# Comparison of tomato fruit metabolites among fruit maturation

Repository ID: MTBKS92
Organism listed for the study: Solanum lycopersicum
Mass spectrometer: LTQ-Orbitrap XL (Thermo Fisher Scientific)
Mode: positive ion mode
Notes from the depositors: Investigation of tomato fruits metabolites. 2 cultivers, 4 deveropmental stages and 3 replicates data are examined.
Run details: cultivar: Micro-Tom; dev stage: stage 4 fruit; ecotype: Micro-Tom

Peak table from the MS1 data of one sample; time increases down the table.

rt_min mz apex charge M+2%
13.70 102.091 1.5e6 - -
13.70 448.181 9.5e5 1 -
13.89 145.050 4.3e6 - -
13.89 614.208 6.0e5 1 -
13.97 163.060 1.1e6 1 7
13.97 130.050 8.8e5 - -
13.97 204.087 7.1e5 1 -
13.97 198.097 6.7e5 1 -
13.97 194.081 4.8e5 - -
14.10 652.281 5.5e5 1 6
14.26 145.050 3.8e6 - -
14.26 254.102 5.0e5 - -
14.28 127.039 2.1e6 - -
14.28 368.155 5.1e5 1 -
14.36 422.202 9.2e5 1 -
14.45 761.250 5.4e5 1 7
14.55 145.050 3.6e6 - -
14.55 374.144 4.4e5 1 -
14.55 230.102 4.3e5 - -
14.60 145.050 3.6e6 - -
14.65 102.091 1.4e6 - -
14.65 644.218 7.0e5 1 6
14.92 127.039 1.4e6 - -
14.97 145.050 3.3e6 - -
15.00 127.039 1.9e6 - -
15.05 102.091 1.5e6 - -
15.08 598.270 4.0e5 1 -
15.14 145.050 2.2e6 - -
15.22 127.039 1.8e6 - -
15.22 490.228 1.6e6 1 3
15.22 102.091 1.5e6 - -
15.22 189.127 7.3e5 1 -
15.22 473.202 6.3e5 1 -
15.35 102.091 1.8e6 - -
15.40 291.098 2.2e6 1 1
15.51 127.039 7.1e5 - -
15.59 473.202 6.1e5 1 -
15.62 127.039 1.4e6 - -
15.70 102.091 1.3e6 - -
15.70 364.197 3.9e5 1 -
15.76 533.259 1.2e6 1 4
15.78 371.206 4.4e5 1 -
15.89 145.050 3.0e6 1 1
15.89 204.087 5.0e5 - -
15.92 198.097 4.7e5 1 -
15.92 180.087 3.9e5 - -
15.97 102.091 1.5e6 - -
16.00 858.266 8.9e5 1 10
16.00 679.187 4.8e5 1 7
16.05 145.050 2.7e6 - -
16.08 354.176 6.8e5 1 -
16.11 273.076 4.5e5 1 -
16.18 145.050 3.0e6 - -
16.18 130.050 6.3e5 - -
16.24 127.039 1.7e6 - -
16.26 102.091 1.5e6 - -
16.40 102.091 1.7e6 - -
16.43 127.039 1.6e6 - -
16.45 622.307 5.2e5 2 -
16.48 451.123 5.1e5 1 -
16.51 506.223 1.4e6 1 3
16.55 145.050 2.9e6 - -
16.55 102.091 1.7e6 - -
16.55 127.039 1.7e6 - -
16.58 743.203 8.5e6 1 10
16.58 611.161 9.1e5 1 4
16.70 371.206 7.6e5 1 -
16.73 533.259 1.7e6 1 4
16.83 695.365 3.2e6 1 8
16.83 273.076 4.6e5 1 -
16.88 163.060 8.3e5 1 -
16.90 623.315 1.1e7 2 -
16.90 772.448 7.4e6 1 11
16.90 1228.596 2.3e6 1 23
16.90 295.102 2.0e6 1 2
16.90 610.395 1.6e6 1 6
16.90 457.155 1.5e6 1 2
16.90 325.113 8.8e5 1 -
16.90 1229.098 6.2e5 1 6
16.90 533.775 5.5e5 2 -
16.95 102.091 1.5e6 - -
17.03 127.039 1.6e6 - -
17.17 102.091 1.6e6 - -
17.17 597.181 8.0e5 1 5
17.17 435.128 7.0e5 1 -
17.25 127.039 1.6e6 - -
17.36 436.218 5.3e5 1 -
17.41 145.050 2.7e6 - -
17.41 230.102 5.0e5 1 -
17.41 254.102 4.8e5 1 6
17.60 599.197 3.8e6 1 5
17.60 465.103 1.3e6 1 2
17.62 611.160 2.6e7 1 7
17.62 303.050 2.4e6 1 1
17.62 1221.314 5.0e5 1 23
17.71 145.050 2.3e6 - -
17.87 102.091 2.0e6 - -
17.96 727.208 2.6e6 1 8
17.96 436.218 4.5e5 1 -
18.06 312.123 5.8e5 1 -
18.09 195.088 4.2e5 1 -
18.23 643.312 5.8e5 2 -
18.37 102.091 1.7e6 - -
18.40 631.312 7.5e5 2 -
18.43 623.315 3.4e6 2 -
18.43 772.448 1.7e6 1 10
18.43 1228.596 7.6e5 1 22
18.46 614.309 9.7e5 2 -
18.46 754.437 5.2e5 1 13
18.49 127.039 1.1e6 - -
18.57 644.320 1.0e7 2 -
18.57 814.458 6.6e6 1 12
18.57 1270.606 1.7e6 1 25
18.57 652.405 1.5e6 1 7
18.57 325.113 9.8e5 - -
18.57 554.780 4.1e5 2 -
18.59 102.091 1.7e6 - -
18.59 725.347 4.4e5 2 -
18.68 102.091 1.7e6 - -
18.68 713.347 1.2e6 2 -
18.74 127.039 1.1e6 - -
18.79 632.320 1.4e7 2 -
18.79 542.780 7.8e5 2 -
18.79 623.808 4.6e5 2 -
18.81 790.458 6.3e6 1 11
18.81 295.102 2.1e6 - -
18.81 457.155 1.8e6 1 -
18.81 628.406 1.5e6 1 8
18.81 1246.607 1.5e6 1 20
18.81 127.039 1.1e6 - -
18.81 163.060 6.4e5 1 -
18.81 772.448 5.0e5 1 12
18.81 1247.109 4.9e5 2 -
18.87 102.091 1.8e6 - -
18.89 476.212 2.0e6 1 2
18.92 102.091 1.8e6 - -
19.04 145.050 1.9e6 - -
19.15 145.050 2.0e6 1 -
19.15 435.128 9.6e5 1 -
19.15 273.076 4.3e5 1 -
19.18 130.050 4.4e5 - -
19.21 230.102 4.1e5 - -
19.39 145.050 1.9e6 - -
19.42 487.123 4.2e5 1 -
19.44 102.091 1.8e6 - -
19.44 127.039 1.1e6 - -
19.44 254.102 4.0e5 - -
19.46 595.166 7.5e6 1 6
19.46 287.055 7.1e5 1 -
19.46 449.108 4.6e5 1 -
19.51 102.091 1.8e6 - -
19.59 145.050 1.6e6 - -
19.61 725.347 4.0e5 2 -
19.70 644.320 2.5e6 2 -
19.70 814.458 1.2e6 1 10
19.70 295.102 5.0e5 1 -
19.70 457.155 4.5e5 1 -
19.77 102.091 2.0e6 - -
19.77 537.124 4.8e5 1 -
19.77 171.149 4.7e5 1 -
19.77 499.123 4.4e5 1 -
19.87 195.088 4.1e5 1 -
19.90 235.180 5.7e6 1 -
19.97 841.350 3.2e6 1 12
19.97 679.297 5.0e5 1 8
20.14 145.050 1.5e6 - -
20.14 102.091 1.4e6 - -
20.23 102.091 1.5e6 - -
20.32 725.347 3.9e6 2 -
20.32 976.511 2.0e6 1 16
20.32 1432.660 7.0e5 1 27
20.38 643.312 4.3e6 2 -
20.38 812.443 3.2e6 1 5
20.38 102.091 1.6e6 - -
20.38 295.102 1.4e6 1 1
20.38 457.155 1.2e6 1 2
20.38 1268.591 1.1e6 1 32
20.38 652.318 6.5e5 2 -
20.38 650.390 6.2e5 1 -
20.53 659.325 2.4e6 2 -
20.53 1300.617 3.9e5 1 27
20.56 145.050 1.6e6 - -
20.59 734.352 1.2e6 2 -
20.70 653.325 1.1e7 2 -
20.70 832.469 5.6e6 1 12
20.70 670.416 1.3e6 1 7
20.70 1288.617 1.1e6 1 24
20.70 563.786 5.8e5 2 -
20.75 145.050 1.7e6 - -
20.75 1279.612 1.2e6 2 -
20.75 141.179 1.0e6 - -
20.75 141.290 7.5e5 - -
20.77 127.039 9.7e5 - -
20.79 555.282 6.7e5 2 -
20.79 847.407 4.0e5 3 -
20.82 1270.606 2.5e7 1 23
20.82 1271.107 1.2e7 2 -
20.82 141.179 1.7e6 - -
20.82 141.290 1.3e6 - -
20.82 141.235 8.3e5 - -
20.84 814.458 2.7e7 1 13
20.84 295.102 6.0e6 1 2
20.84 652.405 5.5e6 1 6
20.84 457.155 4.5e6 1 -
20.84 325.113 2.5e6 1 2
20.84 102.091 1.7e6 - -
20.84 163.060 9.8e5 1 -
20.84 635.807 9.1e5 2 -
20.84 976.511 9.0e5 1 16
20.84 1108.554 5.2e5 1 22
20.84 488.759 4.9e5 2 -
20.84 619.208 4.5e5 1 -
20.84 487.166 4.3e5 1 -
20.84 436.856 4.0e5 3 -
20.86 644.320 2.2e7 2 -
20.86 554.780 1.1e6 1 -
20.89 662.262 4.4e5 2 -
20.89 576.389 3.9e5 1 -
20.91 102.091 1.6e6 - -
20.91 657.789 4.2e5 1 -
20.93 1050.548 7.5e5 1 17
20.96 127.039 1.0e6 - -
20.96 517.134 6.3e5 1 -
20.96 130.050 4.0e5 - -
20.98 145.050 1.7e6 1 -
21.05 102.091 1.5e6 - -
21.08 594.400 1.3e6 1 7
21.08 534.291 9.9e5 2 -
21.16 457.207 4.1e5 1 -
21.22 102.091 1.6e6 - -
21.25 127.039 9.0e5 1 -
21.27 145.050 1.6e6 - -
21.27 841.350 4.9e5 1 10
21.46 145.050 1.6e6 - -
21.46 230.102 4.3e5 - -
21.54 683.182 1.5e6 1 8
21.54 521.129 3.8e5 1 -
21.57 145.050 1.5e6 - -
21.61 102.091 1.6e6 - -
21.61 145.050 1.4e6 - -
21.63 918.506 1.1e7 1 16
21.63 102.056 7.7e5 - -
21.66 594.400 1.4e6 1 6
21.70 457.207 4.0e5 1 -
21.80 610.395 1.9e6 1 7
21.80 542.288 1.5e6 2 -
21.80 295.102 4.9e5 1 -
21.80 457.155 4.3e5 1 -
21.80 448.342 3.9e5 1 -
21.82 889.240 6.6e5 1 12
21.82 435.128 5.9e5 1 -
21.85 273.076 1.0e6 1 -
22.02 127.039 8.2e5 - -
22.05 549.278 8.4e5 2 -
22.05 624.374 5.6e5 1 6
22.05 462.321 4.5e5 1 -
22.19 592.223 5.1e5 1 6
22.32 521.129 2.7e6 1 3
22.47 102.091 1.6e6 - -
22.47 127.039 8.4e5 - -
22.47 435.128 4.7e5 1 -
22.56 510.254 4.8e5 1 -
22.61 652.405 9.8e5 1 8
22.61 295.102 8.9e5 1 -
22.61 563.294 6.7e5 2 -
22.61 325.113 4.1e5 1 -
22.63 666.385 2.9e6 1 8
22.63 570.283 1.6e6 2 -
22.63 1122.533 9.2e5 1 18
22.63 457.155 5.8e5 1 -
22.63 504.332 5.1e5 1 3
22.63 1108.554 5.1e5 1 23
22.66 102.091 1.4e6 - -
22.79 551.139 9.5e5 1 4
22.82 127.039 7.5e5 - -
22.85 951.479 1.0e6 1 16
22.99 102.091 1.5e6 - -
23.09 679.297 3.3e6 1 8
23.19 127.039 7.7e5 - -
23.21 102.091 1.6e6 - -
23.21 145.050 1.2e6 - -
23.44 102.091 1.2e6 - -
23.47 466.265 7.2e5 1 -
23.61 102.091 1.2e6 - -
23.67 127.039 5.7e5 - -
23.79 102.091 1.5e6 - -
23.79 127.039 6.5e5 - -
23.93 145.050 9.6e5 - -
24.07 1050.548 6.9e5 1 18
24.10 331.205 5.5e5 1 4
24.13 102.091 1.5e6 - -
24.13 145.050 1.0e6 - -
24.42 690.344 7.5e5 2 -
24.42 906.506 6.1e5 1 13
24.42 1362.654 4.9e5 1 30
24.79 127.039 5.4e5 - -
24.90 145.050 8.4e5 - -
25.27 102.091 1.4e6 - -
25.48 1065.547 4.5e6 1 18
25.48 1100.584 2.9e6 1 17
25.48 741.442 8.0e5 1 11
25.48 1101.087 5.3e5 1 3
25.48 127.039 4.5e5 - -
25.48 579.389 4.5e5 1 7
25.52 102.091 1.2e6 - -
25.55 145.050 7.2e5 - -
25.64 1034.553 1.1e6 1 18
25.64 578.405 7.9e5 1 5
25.64 526.293 6.7e5 2 -
25.79 145.050 6.5e5 - -
26.10 145.050 6.4e5 - -
26.53 696.192 9.7e5 1 8
26.68 102.091 1.2e6 - -
26.81 102.091 1.0e6 - -
27.05 102.091 1.1e6 - -
27.30 1048.569 5.0e5 1 17
27.64 102.091 9.8e5 - -
27.67 145.050 5.8e5 - -
28.10 145.050 5.0e5 - -
28.16 273.076 2.3e6 1 2
28.22 102.091 1.3e6 - -
28.56 102.091 1.1e6 - -
28.62 102.091 1.0e6 - -
29.32 102.091 1.1e6 - -
29.64 244.191 4.6e5 1 -
29.89 102.091 1.0e6 - -
30.35 102.091 1.1e6 - -
30.35 145.050 4.0e5 - -
31.13 249.206 5.3e5 1 -
31.54 102.091 1.2e6 - -
31.62 810.415 5.5e5 2 -
31.62 121.471 4.9e5 - -
31.62 121.499 4.8e5 - -
31.64 1093.237 7.3e6 2 -
31.64 1092.986 5.5e6 2 -
31.64 1092.736 2.3e6 - -
31.77 102.091 8.1e5 - -
31.96 102.091 8.9e5 - -
31.96 1107.492 7.4e5 2 -
31.96 1107.242 6.0e5 2 -
32.60 102.091 1.3e6 - -
33.00 228.196 1.0e6 1 -
33.19 102.091 1.1e6 - -
33.25 102.091 9.0e5 - -
33.45 102.091 1.2e6 - -
33.51 102.091 1.1e6 - -
33.61 102.091 9.6e5 - -
34.88 253.086 2.3e6 1 2
34.88 102.091 8.3e5 - -
35.25 102.091 6.7e5 - -
35.69 102.091 7.4e5 - -
35.94 102.091 7.0e5 - -
36.31 102.091 8.0e5 - -
36.41 102.091 6.3e5 - -
36.67 102.091 8.1e5 - -
37.63 102.091 7.2e5 - -
38.32 102.091 7.6e5 - -
38.39 102.091 6.9e5 - -
39.81 102.091 7.4e5 - -
40.11 102.091 6.9e5 - -
40.77 288.253 5.4e5 1 -
40.96 318.300 8.0e5 1 2
41.38 102.091 6.9e5 - -
42.10 102.091 6.3e5 - -
42.46 102.091 6.7e5 - -
43.15 102.091 6.3e5 - -
43.81 102.091 6.6e5 - -
44.43 102.091 5.4e5 - -
44.79 102.091 6.0e5 - -
45.06 102.091 5.6e5 - -
45.55 102.091 4.6e5 - -
46.02 102.091 6.0e5 - -
46.71 102.091 5.7e5 - -
46.71 607.265 4.1e5 - -
47.18 102.091 5.7e5 - -
47.80 102.091 4.7e5 - -
47.93 316.285 5.7e5 1 2
48.00 102.091 4.7e5 - -
48.22 102.091 5.2e5 - -
48.45 102.091 4.3e5 - -
48.82 102.091 5.2e5 - -
49.77 102.091 5.1e5 - -
49.84 102.091 4.5e5 - -
50.75 102.091 5.4e5 - -
51.51 102.091 4.5e5 - -
52.10 102.091 4.2e5 - -
52.16 102.091 4.7e5 - -
52.20 228.232 4.6e5 1 -
52.56 102.091 5.0e5 - -
53.12 102.091 4.5e5 - -
53.35 102.091 4.3e5 - -
53.58 512.416 4.0e5 1 5
53.64 102.091 4.8e5 - -
54.46 254.248 8.5e5 1 1
54.92 344.316 4.6e5 1 2
54.92 102.091 4.2e5 - -
55.21 102.091 4.2e5 - -
55.52 102.091 4.1e5 - -
56.02 102.091 3.9e5 - -
56.41 702.536 5.6e5 1 -
